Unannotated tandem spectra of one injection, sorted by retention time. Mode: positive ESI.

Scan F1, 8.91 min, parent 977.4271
975.3507 42
906.8207 37
861.4868 46
795.5840 33
794.5853 36
745.4677 42
721.5098 36
721.3292 81
702.8827 42
677.3793 85
659.3605 100
651.4711 36
624.3005 37
615.1814 35
612.4700 35
585.3492 34
551.3092 36
548.4257 40
498.2960 35
496.1442 37
476.2009 35
411.2051 35
400.2161 41
393.1581 36
365.2233 35
292.9544 37
265.9567 42
265.1526 36
254.9845 41
250.8992 38
226.9514 34
186.1187 42
183.1178 42
174.0987 39
173.0736 32
143.0657 32

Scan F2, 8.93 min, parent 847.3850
845.5007 100
780.6087 12
779.5826 12
763.4153 9
761.4358 14
745.4521 19
722.4271 13
721.5242 10
721.4053 11
667.3921 11
663.3992 11
649.4869 10
637.4191 12
634.3234 10
625.4445 12
625.3558 11
594.3618 10
546.3774 9
498.3156 19
497.3055 29
485.2337 15
465.3992 9
439.4124 9
409.1835 11
401.1441 9
373.1980 10
373.1086 12
371.1834 14
329.1183 10
315.1071 10
314.2733 16
301.0869 11
294.9391 13
226.9572 9
217.1554 10
184.0700 18

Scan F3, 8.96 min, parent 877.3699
875.5577 10
874.5538 12
859.4930 26
833.4746 25
832.4728 47
831.4634 100
808.4663 13
802.4460 14
790.4603 16
789.5010 10
789.4534 20
751.4152 14
750.4282 15
749.4167 26
697.3917 15
669.3569 16
619.3057 16
615.3091 20
601.2620 10
589.4581 11
561.2631 13
557.2642 15
544.2919 18
543.2925 60
493.2083 12
469.2490 10
409.1801 10
385.1823 11
357.1940 11
319.1884 10
313.2747 10
275.0508 12
223.0919 10
183.0317 10
147.1261 11
91.0551 11

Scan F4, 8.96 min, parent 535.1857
533.3741 42
532.8720 27
519.3405 25
509.2689 27
508.2744 36
507.2678 100
506.3276 25
506.2235 36
505.2089 21
493.3252 29
489.3337 22
478.2415 48
474.2361 23
473.2531 22
464.2835 32
463.2752 66
463.2326 38
461.2309 72
459.2216 21
449.2688 22
448.2740 24
448.2218 43
447.2125 86
436.2542 55
435.2538 32
434.2459 30
433.2446 22
433.1977 47
421.9425 21
419.1841 21
377.1914 25
294.1306 21
211.1515 24
203.1193 28
192.9918 24
129.9805 21

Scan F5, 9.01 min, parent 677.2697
675.6017 37
675.3351 49
675.2754 89
674.6143 43
673.4639 34
671.4655 40
661.4537 39
618.4130 37
592.2659 48
591.2664 43
575.9052 41
566.2491 74
565.3007 35
563.1510 38
539.2487 53
463.2991 100
457.1839 34
445.2950 37
412.2071 34
403.2158 40
397.2766 38
389.2195 40
387.2475 43
341.1057 43
268.0804 34
267.1624 39
267.0844 52
255.0612 36
225.0341 43
172.1120 36
170.9771 34
164.9317 48
157.0604 38
155.9577 41
140.0665 40
130.0692 48

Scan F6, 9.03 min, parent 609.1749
607.3293 15
577.3718 12
572.4007 15
551.2531 59
550.3293 13
550.2538 100
536.2445 11
535.2422 13
535.2313 14
521.2159 12
499.2386 12
478.2663 14
478.2287 20
477.2284 13
464.2120 23
463.2133 36
450.2541 12
443.2879 15
436.2184 12
435.2112 28
419.2891 15
406.9629 11
398.2765 12
334.1518 19
329.1693 12
328.2309 12
327.2206 43
313.2692 15
281.1898 12
246.0257 14
236.2370 13
232.2031 14
176.0735 12
170.9549 17
158.1269 14
135.0793 13

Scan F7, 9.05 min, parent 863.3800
861.5117 100
860.5382 34
859.5414 23
844.5989 12
844.5252 11
842.5380 14
830.5068 12
829.5084 11
818.5679 19
817.5715 20
795.5872 14
758.4948 15
745.4404 16
737.4052 13
736.4976 16
719.4335 13
691.3879 14
643.3755 11
625.3576 21
613.3543 31
605.2772 12
583.3406 15
569.3297 23
559.2871 11
505.7679 14
498.3158 18
497.3069 12
399.3328 11
315.1041 20
313.2729 27
193.0442 11
189.0920 12
186.0481 11
184.0701 33
150.1214 11
107.0890 11

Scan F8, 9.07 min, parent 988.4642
976.5658 11
975.5479 14
968.4094 9
908.5081 36
907.4984 100
898.4904 8
883.4891 14
867.4669 8
865.4857 17
826.4689 14
825.4551 51
812.4501 17
786.6742 8
775.5468 10
737.3463 13
731.3746 15
703.4946 9
660.3705 25
659.3553 28
657.3550 10
611.4609 8
557.3335 10
521.2827 9
454.8867 11
357.2440 13
354.1593 8
347.0898 15
346.0877 11
321.0549 8
297.1651 8
258.2547 9
201.1305 9
201.0713 9
199.1095 10
185.0886 9
127.0481 9

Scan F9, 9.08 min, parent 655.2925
653.4055 71
653.2667 23
652.4071 61
651.4805 18
651.3939 49
620.9135 18
617.4228 27
616.4165 20
605.2666 18
605.2323 20
589.4462 32
579.3942 17
543.2639 77
495.3194 18
491.3905 24
465.3169 18
464.2906 18
463.3006 100
434.2591 17
411.3296 18
402.2760 18
401.2602 26
379.9123 18
362.2401 20
362.1530 19
341.3103 17
333.9507 17
316.2264 18
278.1775 19
272.0917 18
267.2038 17
255.1271 22
228.9514 19
226.9530 22
165.1279 17
149.0869 17

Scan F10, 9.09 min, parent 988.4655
975.5651 18
908.5055 41
907.5026 100
865.4892 21
855.4615 32
826.4543 22
824.0458 25
789.4174 32
785.4308 23
745.4380 18
733.4401 28
731.3697 43
720.5150 29
684.4357 19
659.3578 47
633.3489 22
632.2143 21
611.3124 17
599.3336 25
571.2427 23
531.3976 27
497.3078 33
465.2096 17
405.1244 17
402.3131 18
401.0996 19
382.2195 26
363.0890 25
347.0928 22
313.2663 38
263.1795 25
257.1492 26
248.8732 22
200.1466 18
171.1079 19
129.0858 19

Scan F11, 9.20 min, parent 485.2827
483.7775 39
483.3605 100
483.3127 73
483.2642 97
482.5305 62
482.2593 37
481.2615 61
480.2478 36
479.7770 43
466.2541 36
457.2582 38
452.8186 47
448.2826 45
443.2621 36
441.3333 38
435.2142 40
419.2372 37
412.2349 36
409.2106 45
407.2608 47
373.2679 40
362.9418 37
319.1992 37
319.1387 49
259.1606 39
254.1592 36
227.0322 38
226.9534 69
219.0952 38
218.1244 47
211.1226 41
158.9636 43
121.0650 36
111.1155 42
111.0819 39
109.1007 42

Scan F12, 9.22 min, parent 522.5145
520.5114 35
520.3518 53
520.2354 100
519.3595 99
519.1549 46
485.2844 36
480.3497 57
476.4142 35
461.1171 40
460.5106 46
455.2674 43
449.2733 42
441.2583 35
420.2402 67
419.1641 35
397.2406 41
381.2758 37
369.9426 38
355.2015 38
345.2928 49
334.1625 41
289.0852 39
277.0875 36
270.3108 38
234.9002 56
225.0190 52
203.9028 52
189.1251 52
136.1103 70

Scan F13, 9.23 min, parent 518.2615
481.4435 98
475.2191 65
475.1927 88
415.3111 82
398.3041 74
364.8740 74
362.9230 74
337.8557 65
301.2474 71
276.0797 100
268.3017 78
263.1769 80
253.0521 88
226.9573 100
221.0636 65
193.1191 96
177.1073 92
133.0955 73

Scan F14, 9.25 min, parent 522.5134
520.5387 54
520.3514 100
519.3981 70
515.3402 65
514.8029 52
503.2970 51
502.2084 65
484.3293 68
481.3576 70
479.3503 58
464.5116 65
462.7165 58
458.8554 52
457.2159 59
455.2694 58
446.3723 55
440.7444 51
439.3586 84
437.1801 57
346.2030 54
320.8581 51
306.8959 68
303.2260 54
284.1034 51
275.2656 72
270.3121 100
270.2772 58
237.1347 52
233.1591 51
227.2032 61
189.0841 71
179.0962 58
119.0875 57

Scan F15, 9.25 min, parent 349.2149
347.2589 100
347.1959 95
250.1468 93
221.9820 93
172.1250 84
138.0649 86

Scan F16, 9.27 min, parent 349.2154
347.2907 73
347.2521 100
347.1748 43
347.0622 67
343.7894 63
331.2718 53
318.9539 63
278.0786 59
269.0909 59
253.2180 69
241.0542 56
223.1217 53
159.1141 55
142.9587 69
129.0657 68
109.0986 65

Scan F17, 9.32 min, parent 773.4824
773.4844 5
771.5780 5
771.4804 13
757.6021 9
689.5419 5
688.5278 28
687.5297 75
608.4629 6
607.4637 8
606.4907 11
605.4894 20
591.4742 5
569.4391 7
568.4387 22
567.4333 100
527.4359 5
526.4269 5
512.4111 6
511.4029 9
457.3911 6
456.3858 8
455.3817 26
441.3882 7
440.3918 36
439.3870 92
399.2867 6
398.3261 5
385.2677 5
382.3232 6
381.3169 25
380.3141 78
313.2729 7
271.2008 8
265.2492 9
226.9521 9
116.0704 9

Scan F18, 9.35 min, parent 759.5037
757.6020 80
757.4702 6
756.5940 4
756.3680 4
755.5974 6
743.6174 5
742.6180 9
741.6129 26
740.6015 5
739.6009 7
591.2848 5
439.3826 24
430.9073 4
398.3208 6
392.2430 4
391.2252 4
383.3214 4
382.3221 9
381.3153 26
380.3152 100
378.3163 4
336.3182 5
334.3128 5
313.2685 4
308.3051 4
280.2557 4
266.2650 4
265.2557 6
226.9525 4
201.1658 5
165.1613 5
143.0823 4
132.9874 4
127.0750 4
116.0669 6
102.0462 4

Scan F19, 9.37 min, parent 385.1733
385.1737 46
383.3628 83
383.3338 83
383.2425 55
382.3050 46
382.2788 55
371.2795 54
367.3312 100
365.3340 64
365.1211 71
315.3151 72
315.2267 46
307.1504 76
287.2680 83
277.9095 62
230.0583 61
227.1162 54
211.1430 55
184.8888 55
159.1117 50
153.0663 76
153.0171 66
144.9546 47
127.9515 62
107.0859 67

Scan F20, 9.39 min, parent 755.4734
755.4807 19
753.4861 7
753.3831 7
742.6010 11
741.6053 17
740.5972 8
740.5276 7
739.5944 10
713.3913 10
712.3741 18
711.9702 9
711.3685 7
655.3067 7
523.2341 7
498.8964 7
440.3863 12
439.3875 21
430.9134 7
425.3708 7
382.3230 7
381.3164 14
380.3141 100
373.1120 7
334.3034 9
313.2744 7
291.2171 7
265.2460 10
265.1464 8
250.8837 7
240.9926 7
215.1809 7
195.1123 8
187.1437 8
166.0501 7
147.1259 7
116.0699 10

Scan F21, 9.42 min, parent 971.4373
967.6655 46
955.5740 57
954.5972 60
884.4968 100
883.5040 88
880.6027 47
841.4962 55
838.8351 66
801.4442 80
770.8760 60
765.4905 44
759.4085 57
745.3963 50
679.4393 70
660.3644 50
659.3676 62
659.2911 44
629.4743 49
595.3818 52
588.1939 45
576.9035 44
502.4228 62
496.2337 49
477.1717 53
368.2509 50
362.9195 95
353.2656 55
348.1087 56
347.0931 60
320.1031 44
313.2683 84
288.9196 44
254.0770 44
228.9522 43
226.9546 85
202.0377 67

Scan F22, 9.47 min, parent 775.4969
773.6019 100
773.4908 8
772.5021 22
771.4866 10
757.6052 8
689.5370 12
688.5314 34
687.5295 69
659.5342 9
649.5018 9
648.4988 26
647.5060 18
607.4855 12
606.4907 30
605.4896 32
569.4500 11
568.4427 12
567.4387 34
566.4638 14
565.4548 38
526.4243 11
525.4213 12
511.4105 19
457.3886 8
456.3854 15
455.3817 40
440.3903 34
439.3885 74
396.2981 8
382.3087 10
381.3188 28
380.3138 96
341.2790 7
265.2493 16
175.1441 8
116.0703 9

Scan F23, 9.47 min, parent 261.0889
259.1549 51
259.1130 100
259.0781 59
258.2813 59
222.1100 57
187.0217 59
129.9900 65

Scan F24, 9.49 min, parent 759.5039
757.6039 67
757.5291 7
756.4653 15
755.5850 12
744.6184 11
742.6148 11
741.6121 18
727.5739 8
711.6096 8
644.2350 8
626.8395 9
565.4451 9
526.4389 9
439.3906 25
420.2935 8
401.2284 7
400.2087 8
381.3188 24
380.3137 100
379.7816 7
362.9209 7
343.2108 9
337.3273 7
336.3180 9
334.2973 7
265.2614 9
248.2466 8
226.9495 8
221.9702 7
203.1819 8
199.1408 7
184.0725 7
143.0755 8
131.0809 7
116.0685 18
108.0890 7

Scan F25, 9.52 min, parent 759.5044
757.6088 83
757.4922 9
757.1345 7
756.6030 30
755.5906 37
743.6151 12
742.6167 15
741.6108 32
739.5797 7
713.5694 7
699.4538 8
672.7135 7
633.6779 7
558.4059 8
497.3112 9
461.3684 11
461.1258 9
440.3819 18
439.3890 76
407.2089 8
402.2981 18
395.3237 7
381.3137 31
380.3118 100
362.9232 10
334.3115 15
333.0361 7
301.2924 7
265.2485 12
239.1891 8
191.1032 8
135.1140 7
131.0856 7
118.0735 8
116.0686 12
115.0553 7

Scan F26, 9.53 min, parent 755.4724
753.4631 13
751.5330 9
751.4709 14
741.6088 25
713.3969 10
712.3809 8
711.3784 20
709.4508 9
693.4205 9
628.5244 10
623.4813 10
620.4345 11
574.3016 11
447.8997 8
440.3789 26
439.3855 45
391.2082 10
381.3232 27
380.3154 100
372.2886 9
361.3177 9
352.3237 10
352.2490 9
336.3300 8
325.1744 10
313.2903 11
283.2054 9
278.8857 9
265.2488 22
260.9320 9
249.0654 10
175.1480 9
158.9562 9
133.1025 8
125.0601 12
116.0675 23

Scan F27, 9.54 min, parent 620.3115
618.4279 100
617.9176 78
617.3698 69
617.2889 39
610.4142 40
609.4255 39
607.4254 40
603.4731 38
585.3452 42
573.2387 41
562.4237 36
550.2546 42
502.3467 40
484.3075 35
480.3223 39
465.4255 46
385.2451 52
385.2139 37
384.2226 40
380.7787 50
378.2901 41
367.2381 39
362.9277 39
345.9032 49
336.8596 42
331.1396 40
320.1777 39
291.9340 44
281.1264 41
280.8996 40
276.1563 79
243.1224 37
226.9469 41
221.1320 50
208.1181 39
187.1165 51

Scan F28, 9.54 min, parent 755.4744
752.4810 12
751.4427 13
742.6132 23
741.6105 32
712.3716 11
711.3724 18
690.5991 12
681.3698 10
654.2375 9
611.3536 9
494.2719 10
457.0968 8
440.3964 12
439.3872 60
399.2618 15
398.3247 8
385.2334 10
381.3206 33
380.3142 100
366.0989 8
362.3057 8
336.2646 8
334.3081 10
282.9040 11
282.2756 9
273.1898 9
267.0550 9
265.9603 8
265.2553 8
247.2381 9
228.1519 9
197.1437 9
169.1024 17
163.1452 8
131.0877 11
116.0703 19

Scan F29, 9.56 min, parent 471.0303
469.3816 30
469.2898 34
468.7840 19
468.5443 21
468.3639 29
468.2844 18
457.3435 18
456.7310 18
438.2791 18
434.2541 18
399.1902 18
395.1713 18
306.8889 25
298.1713 24
288.0341 18
287.0421 20
286.0273 25
278.1982 18
268.0190 18
267.0419 21
265.9561 19
247.2286 21
234.0349 20
231.0160 19
226.9471 22
219.1186 22
174.1094 22
173.1471 21
173.1210 34
172.1141 100
171.0641 19
141.0525 18
137.1313 18
116.0518 52

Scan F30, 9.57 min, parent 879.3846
787.7862 4
772.8460 4
751.4031 4
743.4956 5
687.4026 3
616.3007 5
598.3710 4
561.2304 3
540.1774 3
522.5966 4
519.3817 3
497.2090 4
475.1078 7
474.1051 12
473.1018 58
472.1070 35
471.1032 100
470.8326 4
461.3393 4
460.1434 4
450.1172 4
441.2632 4
417.2029 4
329.1367 4
319.3273 4
295.1145 3
286.0417 3
268.0284 6
226.9436 7
214.1373 4
186.1461 4
186.0337 3
173.1183 6
172.1150 17
158.9712 3
156.9855 4

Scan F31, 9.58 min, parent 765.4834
765.4947 9
763.5963 100
763.4427 6
762.4931 7
761.6262 17
740.4464 6
687.9139 6
598.3759 5
565.9304 5
468.2672 5
465.3396 5
461.3712 13
442.4294 5
426.8247 6
403.3024 23
402.2979 42
399.1862 5
381.3250 10
380.3114 5
375.9562 5
269.2184 5
220.9397 5
219.2100 6
201.1280 6
187.1409 5
163.1451 6
159.1192 8
158.9669 7
150.0875 5
138.0883 5
133.1001 6
121.1022 6
117.0752 7
115.0617 6
109.0966 5
95.0860 5

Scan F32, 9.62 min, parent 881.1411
879.5200 12
878.5549 6
877.5637 8
816.5372 8
780.6097 5
679.1953 5
649.7920 5
617.3359 5
613.3723 5
608.8618 5
562.2633 6
548.2261 5
528.3762 5
527.2984 5
482.2080 5
476.1017 6
475.0983 16
474.1049 29
473.1007 67
472.1046 56
471.1026 100
451.3677 6
441.2751 6
430.9164 6
390.3860 6
373.2220 6
363.1581 6
353.0972 6
303.1291 6
299.9228 5
267.2599 5
184.8886 5
174.1094 5
172.1138 10
131.9891 7
125.0913 7

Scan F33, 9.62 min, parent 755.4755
752.6810 7
742.6065 9
741.6124 24
712.3658 11
711.3719 15
621.3864 7
579.4150 10
550.9642 8
537.8308 7
535.2556 13
526.2927 10
440.3850 13
439.3898 38
398.3223 9
382.3075 10
382.0727 7
381.3150 32
380.3154 100
377.1609 7
363.2871 7
348.8514 7
341.2451 8
336.3246 8
334.3140 10
333.1631 7
282.2652 7
279.1249 7
255.0579 7
248.1775 8
247.2381 7
183.0239 8
175.1401 7
167.0851 8
158.9637 7
141.0620 7
130.8373 7

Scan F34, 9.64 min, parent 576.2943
574.4489 68
574.4044 100
574.3593 34
574.3116 32
573.8844 31
573.4316 28
572.8820 35
565.4058 80
560.3735 32
544.3945 29
540.3489 32
537.3054 30
521.2976 35
513.4814 32
509.2564 39
503.3020 35
463.2736 28
446.3223 38
442.8820 39
380.2939 29
374.2648 32
372.9764 28
346.7885 36
325.2644 35
317.1943 40
289.2141 32
276.1480 47
269.9537 31
254.1374 41
249.1127 34
193.0696 46
185.8858 31
177.0890 77
168.1053 39
158.9625 36
150.1267 38

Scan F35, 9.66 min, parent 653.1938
651.4105 49
649.4478 27
637.2849 29
636.2871 51
635.2852 67
607.2944 48
594.2772 42
593.2697 61
579.2693 27
576.2724 51
575.2707 29
567.2943 40
566.2891 51
565.2827 40
553.2732 38
551.2950 31
550.2878 53
549.2834 100
522.2941 43
504.2456 34
503.2433 86
476.2219 34
467.2263 38
466.2292 36
465.2269 69
452.2220 37
451.2083 28
449.2681 35
448.2581 30
422.2469 26
421.2338 52
407.2285 31
406.9243 37
379.9046 31
368.1733 34
226.9487 61

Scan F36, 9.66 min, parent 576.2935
576.2971 50
574.4016 51
573.9083 46
573.4485 55
573.3417 100
566.4046 56
565.9183 52
565.3970 54
561.2689 52
552.7925 55
536.5677 51
528.3585 52
507.3097 89
450.5527 52
450.3331 46
442.8695 49
439.7471 57
413.2624 61
389.2786 55
371.8975 52
368.2344 52
363.2154 61
343.1263 49
341.3227 66
321.2364 49
320.1852 57
306.8893 52
287.1402 50
277.1773 63
267.2439 55
254.1375 79
233.9835 50
226.9546 62
210.1268 90
191.0676 62

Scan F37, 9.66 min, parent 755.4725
751.4874 10
742.6140 8
741.6124 13
713.3812 7
712.3782 19
711.4933 6
711.3850 11
686.5222 7
657.4332 6
623.3608 6
587.3694 7
512.4451 6
503.2887 6
479.3354 6
442.3379 6
440.3918 8
439.3859 15
431.9254 6
423.3137 7
393.1354 6
382.3260 7
381.3242 14
380.3135 100
365.2090 6
345.1934 7
336.3189 6
298.9109 7
281.1000 6
265.2569 6
243.9487 7
226.9526 6
159.0617 7
150.1316 7
131.0856 6
121.0980 7
116.0701 15

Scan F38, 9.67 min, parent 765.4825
765.4767 7
763.5953 100
763.3071 5
761.6300 11
760.0068 6
643.4327 6
586.9066 6
583.8015 5
566.8984 7
462.3702 11
461.3777 9
430.9092 7
427.1089 6
403.4278 5
403.2989 25
402.2988 33
399.2066 6
381.3135 6
366.0993 6
351.2509 6
310.3323 6
269.2220 7
266.2657 6
236.1638 6
234.1844 6
225.1686 6
203.1821 6
193.0558 7
186.1355 6
176.1397 6
163.1454 5
158.9699 6
149.0608 7
147.1180 6
121.1021 7
116.0702 15

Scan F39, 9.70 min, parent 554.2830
552.6037 23
552.4066 44
552.3538 66
551.9083 24
551.8251 20
551.6320 27
551.3458 100
551.2938 17
543.8662 18
543.3972 40
493.4850 24
408.0285 21
380.3092 24
353.9016 23
346.9477 21
336.2502 22
314.2773 36
282.3154 55
268.3117 33
159.9713 20
158.9738 27
154.9975 24

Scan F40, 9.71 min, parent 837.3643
835.5565 59
834.5227 46
833.6060 34
795.5121 40
772.5033 34
771.5137 38
704.4758 49
702.8613 38
698.0336 32
661.4663 100
644.4547 40
643.4371 35
590.4543 31
583.2578 33
581.2590 37
566.8812 39
511.2827 53
505.2363 35
502.3156 41
473.3228 33
436.2820 33
405.2216 54
394.3194 36
380.1616 30
363.2037 31
361.1929 38
349.1927 88
270.9712 31
263.1447 30
228.9521 33
227.9462 30
226.9515 72
205.1193 32
173.1315 32
158.9600 37
146.9763 34

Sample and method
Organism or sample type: Cyanobacteria
Instrument: maXis
Preparation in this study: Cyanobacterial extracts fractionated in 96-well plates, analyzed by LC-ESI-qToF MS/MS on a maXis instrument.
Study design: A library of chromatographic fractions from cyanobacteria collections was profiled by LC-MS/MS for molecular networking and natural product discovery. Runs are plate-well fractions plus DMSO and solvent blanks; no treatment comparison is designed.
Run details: method: LC-ESI-qToF MS/MS, maXis
Study: Cyanobacteria
